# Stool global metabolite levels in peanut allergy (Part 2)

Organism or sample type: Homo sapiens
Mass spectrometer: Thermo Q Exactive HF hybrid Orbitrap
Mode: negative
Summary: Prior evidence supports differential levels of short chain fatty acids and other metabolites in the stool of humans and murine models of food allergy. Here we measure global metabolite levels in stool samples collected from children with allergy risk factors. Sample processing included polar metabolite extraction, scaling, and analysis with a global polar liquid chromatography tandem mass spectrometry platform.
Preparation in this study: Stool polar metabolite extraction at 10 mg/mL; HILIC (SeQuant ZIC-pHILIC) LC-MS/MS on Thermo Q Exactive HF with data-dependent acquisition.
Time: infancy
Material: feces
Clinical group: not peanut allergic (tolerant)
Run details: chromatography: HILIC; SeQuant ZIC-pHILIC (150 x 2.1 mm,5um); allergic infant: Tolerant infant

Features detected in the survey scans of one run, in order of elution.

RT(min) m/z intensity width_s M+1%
22.50 128.0346 4.2e4 12 -
22.50 93.0178 4.0e4 31 -
22.54 171.1385 6.0e4 67 -
22.54 87.0077 5.7e4 264 -
22.63 122.9667 1.2e5 47 -
22.63 91.0389 7.3e4 133 -
22.65 143.1071 1.8e5 58 5
22.76 117.0185 5.3e4 29 -
22.76 89.0383 5.1e4 9 -
22.87 128.0346 4.2e4 39 -
22.95 121.0286 1.8e5 346 -
22.95 89.0084 5.0e4 12 -
22.98 122.9668 1.1e5 115 -
23.04 89.0085 4.8e4 4 -
23.07 117.0185 4.9e4 19 -
23.11 134.9604 1.0e5 273 -
23.11 89.0080 5.6e4 20 -
23.11 129.0550 4.0e4 13 -
23.15 93.0178 4.0e4 28 -
23.26 91.0389 6.6e4 38 -
23.26 105.9350 4.0e4 29 -
23.31 117.0185 4.6e4 24 -
23.31 129.0549 4.5e4 17 -
23.35 128.0346 4.8e4 30 -
23.46 76.9902 4.7e4 127 -
23.59 129.0550 4.9e4 40 -
23.66 89.0079 5.8e4 14 -
23.66 93.0178 4.7e4 14 -
23.66 117.0185 4.2e4 25 -
23.68 76.9902 4.6e4 16 -
23.70 128.0346 4.1e4 30 -
23.72 89.0389 5.0e4 7 -
23.81 105.9350 5.0e4 22 -
23.81 93.0178 4.5e4 17 -
23.85 101.0234 5.9e4 17 -
23.87 91.0388 7.6e4 13 -
23.87 92.0206 7.6e4 597 8
23.89 89.0084 5.7e4 10 -
23.92 128.0345 4.7e4 17 -
23.92 89.0389 4.6e4 13 -
23.94 105.9350 4.0e4 19 -
24.00 89.0384 5.5e4 9 -
24.07 101.0234 5.8e4 21 -
24.11 91.0388 7.5e4 13 -
24.11 105.9350 4.5e4 19 -
24.18 89.0384 5.4e4 12 -
24.18 93.0178 4.2e4 25 -
24.20 89.0085 4.8e4 12 -
24.22 129.0549 4.8e4 9 -
24.26 101.0598 1.3e5 222 5
24.38 143.1071 2.0e5 111 -
24.40 91.0388 6.6e4 17 -
24.42 129.0550 4.4e4 22 -
24.44 89.0388 5.9e4 5 -
24.51 128.0345 4.3e4 36 -
24.55 89.0085 5.2e4 12 -
24.58 117.0185 4.3e4 41 -
24.62 101.0234 6.1e4 29 -
24.66 89.0389 4.5e4 6 -
24.68 76.9902 4.9e4 141 -
24.77 101.0234 4.9e4 10 -
24.79 89.0383 6.0e4 35 -
24.79 87.0077 5.1e4 69 -
24.81 105.9350 4.3e4 28 -
24.86 93.0179 4.3e4 12 -
24.88 91.0388 7.1e4 52 -
24.90 122.9668 1.5e5 10 -
24.92 117.0184 4.5e4 16 -
25.01 89.0382 5.8e4 13 -
25.03 101.0234 6.2e4 13 -
25.03 89.0086 4.5e4 4 -
25.09 89.0080 5.9e4 9 -
25.16 117.0185 5.4e4 24 -
25.16 105.9349 4.1e4 25 -
25.18 101.0234 6.4e4 13 -
25.27 300.8939 4.4e4 83 -
25.31 129.0549 5.2e4 40 -
25.33 80.0106 1.2e5 26 -
25.33 90.0267 9.6e4 302 -
25.33 89.0385 6.1e4 23 -
25.35 101.0028 4.5e4 27 -
25.37 143.1071 1.5e5 25 -
25.37 101.0234 5.7e4 29 -
25.37 333.8798 4.2e4 53 -
25.40 96.9763 4.1e4 12 -
25.44 91.0387 5.7e4 5 -
25.48 128.0344 4.6e4 17 -
25.50 129.0549 5.3e4 19 -
25.53 140.9774 5.2e4 39 -
25.57 90.0266 9.0e4 63 -
25.61 146.9652 3.4e5 77 -
25.61 117.0183 4.2e4 30 -
25.61 100.9657 4.0e4 16 -
25.64 283.9061 5.7e4 75 -
25.66 166.0537 7.5e4 91 -
25.66 291.8949 5.8e4 129 -
25.66 93.0178 5.1e4 56 -
25.66 105.9350 4.7e4 48 -
25.66 394.8507 4.5e4 74 -
25.68 91.0388 7.1e4 18 -
